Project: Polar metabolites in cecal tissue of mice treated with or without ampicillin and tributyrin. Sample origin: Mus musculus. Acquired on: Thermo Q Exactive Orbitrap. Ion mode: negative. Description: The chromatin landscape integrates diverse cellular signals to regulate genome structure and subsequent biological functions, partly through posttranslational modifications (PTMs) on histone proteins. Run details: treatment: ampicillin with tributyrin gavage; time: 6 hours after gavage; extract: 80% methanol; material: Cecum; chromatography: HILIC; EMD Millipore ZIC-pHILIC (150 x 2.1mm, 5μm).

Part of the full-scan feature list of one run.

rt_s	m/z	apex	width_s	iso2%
764	487.148	5.5e4	20	-
766	187.098	3.9e5	16	-
766	187.036	3.1e5	14	-
766	206.082	2.3e5	14	-
766	315.072	5.3e4	14	-
766	447.115	2.1e5	14	6
768	71.014	3.3e5	59	-
770	247.119	7.6e4	15	-
770	420.145	6.2e4	28	-
770	514.262	6.4e4	12	-
772	72.993	2.1e5	8	-
772	132.030	1.8e5	13	-
772	274.177	8.3e4	17	-
772	563.141	2.1e5	21	7
774	565.121	1.3e5	17	6
775	219.051	3.2e5	17	-
775	59.014	2.9e5	25	-
775	222.041	1.3e5	17	-
775	205.083	6.2e4	15	-
775	293.069	6.0e4	15	-
775	132.057	5.5e4	19	-
776	535.110	3.1e5	21	6
776	472.150	2.0e5	19	3
777	191.056	3.5e5	17	-
777	172.098	1.5e5	42	-
777	383.114	5.3e4	17	-
778	816.308	1.0e5	11	7
779	239.093	1.5e5	15	-
779	318.096	6.7e4	19	-
779	559.204	3.8e5	15	5
781	164.039	3.0e5	17	-
781	145.062	1.1e5	22	-
781	226.049	7.9e4	15	-
781	256.096	5.5e4	13	-
781	644.269	2.8e5	13	6
781	455.098	7.5e4	17	4
783	171.006	2.6e5	17	-
783	155.002	1.2e5	19	-
783	230.020	6.4e4	15	-
783	353.090	6.1e4	22	-
783	775.338	1.8e5	13	8
785	245.043	9.1e4	11	-
785	227.023	8.9e4	30	-
785	251.077	7.0e4	17	-
785	148.044	6.3e4	63	-
785	310.126	5.6e4	21	-
786	72.993	3.5e5	6	-
786	113.024	2.3e5	42	-
786	115.040	1.2e5	166	-
786	98.007	9.9e4	17	-
786	212.023	8.7e4	13	-
786	211.083	6.2e4	36	-
786	189.041	6.1e4	21	-
786	182.013	5.8e4	11	-
787	784.151	4.1e5	15	8
787	649.305	1.7e5	13	6
787	518.235	6.9e4	15	-
788	169.008	5.7e4	17	-
788	159.030	5.3e4	17	-
789	780.375	6.2e4	15	8
790	125.018	3.7e5	19	-
790	89.038	1.5e5	17	-
790	116.072	1.4e5	91	-
790	367.105	1.2e5	30	-
790	97.028	7.2e4	17	-
790	283.030	6.3e4	23	-
792	131.059	1.9e5	17	-
792	228.081	1.9e5	17	-
792	261.132	1.7e5	13	-
792	107.036	1.2e5	19	-
792	311.098	9.5e4	21	-
792	88.067	8.9e4	17	-
792	145.052	6.3e4	13	-
792	485.152	7.0e4	19	-
794	139.985	1.4e5	23	-
794	326.091	1.0e5	19	-
794	132.067	8.5e4	22	-
794	654.341	1.3e5	13	5
794	440.178	9.9e4	17	-
794	785.411	8.9e4	13	7
794	523.271	6.9e4	13	4
794	442.169	6.0e4	24	-
796	348.087	2.4e5	13	-
796	323.079	1.8e5	13	-
796	283.113	1.8e5	21	-
796	132.030	1.6e5	17	-
796	198.050	1.4e5	26	-
796	160.062	8.9e4	23	-
796	279.053	6.4e4	11	-
796	322.083	5.1e4	11	-
796	244.094	5.1e4	13	-
796	586.096	2.2e5	15	5
796	445.078	7.2e4	40	5
798	200.056	4.1e5	17	-
798	170.997	4.0e5	21	-
798	59.014	2.9e5	10	-
798	299.088	6.9e4	17	-
800	167.013	1.1e5	15	-
800	252.066	6.9e4	19	-
802	313.057	1.4e5	19	-
802	189.088	8.2e4	13	-
802	262.074	7.9e4	27	-
802	159.041	7.5e4	13	-
802	137.987	6.4e4	19	-
802	319.060	6.0e4	23	-
802	171.041	5.2e4	15	-
802	162.041	5.1e4	43	-
802	569.116	1.2e5	15	8
802	472.179	7.6e4	19	-
802	482.116	6.8e4	11	-
804	205.035	3.6e5	15	-
804	57.034	3.6e5	27	-
804	206.031	3.0e5	23	-
804	292.067	2.9e5	13	-
804	209.030	2.7e5	34	-
804	112.988	2.4e5	13	-
804	283.068	2.3e5	13	-
804	298.114	2.2e5	11	-
804	175.072	1.7e5	13	-
804	200.068	1.6e5	11	-
804	254.015	1.3e5	13	-
804	94.030	1.2e5	19	-
804	294.993	9.1e4	19	-
804	271.102	8.3e4	10	-
804	175.025	7.7e4	19	-
804	243.062	7.0e4	13	-
804	300.039	7.0e4	30	-
804	281.088	5.9e4	15	-
804	188.093	5.5e4	13	-
804	248.060	5.4e4	10	-
804	216.088	5.2e4	11	-
804	118.093	5.2e4	15	-
804	220.018	5.1e4	21	-
805	310.078	4.1e5	10	-
805	111.009	4.0e5	23	-
805	221.067	3.6e5	23	-
805	113.025	2.6e5	19	-
805	245.114	2.3e5	13	-
805	88.004	2.0e5	25	-
805	83.014	1.6e5	46	-
805	196.000	1.4e5	17	-
805	119.048	1.1e5	15	-
805	94.981	7.6e4	21	-
805	130.015	7.0e4	15	-
805	309.094	6.6e4	10	-
805	214.974	6.3e4	10	-
805	250.093	6.3e4	11	-
805	195.051	6.3e4	23	-
805	237.062	5.7e4	27	-
805	184.062	5.6e4	25	-
805	163.061	5.5e4	11	-
805	287.088	5.1e4	46	-
805	218.030	5.1e4	25	-
806	486.195	2.0e5	11	4
806	665.173	1.2e5	25	7
806	460.168	1.1e5	11	-
806	471.117	7.1e4	17	-
806	646.221	5.6e4	10	-
807	143.035	1.7e5	21	-
807	123.902	1.4e5	25	-
807	133.014	1.4e5	19	-
807	257.043	1.3e5	15	-
807	152.996	1.3e5	13	-
807	186.038	1.2e5	11	-
807	307.086	9.9e4	15	-
807	190.072	9.5e4	19	-
807	86.025	9.3e4	36	-
807	122.072	8.1e4	13	-
807	144.030	7.1e4	19	-
807	259.091	6.8e4	10	-
807	295.067	6.2e4	29	-
807	215.056	5.4e4	17	-
808	535.110	2.6e5	13	6
809	383.083	5.0e5	13	-
809	78.919	4.5e5	6	-
809	140.072	1.0e5	19	-
809	148.033	9.0e4	32	-
809	365.072	8.1e4	11	-
809	166.062	6.7e4	15	-
809	306.100	6.2e4	17	-
809	318.100	5.5e4	11	-
810	533.173	2.9e5	11	-
810	563.141	2.5e5	19	4
810	591.253	2.2e5	13	13
810	519.157	9.9e4	13	-
810	503.162	7.2e4	13	-
810	496.180	6.8e4	11	8
810	453.105	5.5e4	21	-
811	272.944	1.1e5	27	-
812	505.178	8.0e4	11	-
813	181.029	1.5e5	21	-
813	327.057	8.3e4	29	-
813	222.050	5.4e4	11	-
813	203.093	5.4e4	15	-
813	491.162	3.0e5	13	2
813	554.178	7.0e4	13	-
815	383.120	3.5e5	11	-
815	72.994	1.0e5	6	-
815	435.051	5.9e4	10	-
815	535.189	3.7e5	17	5
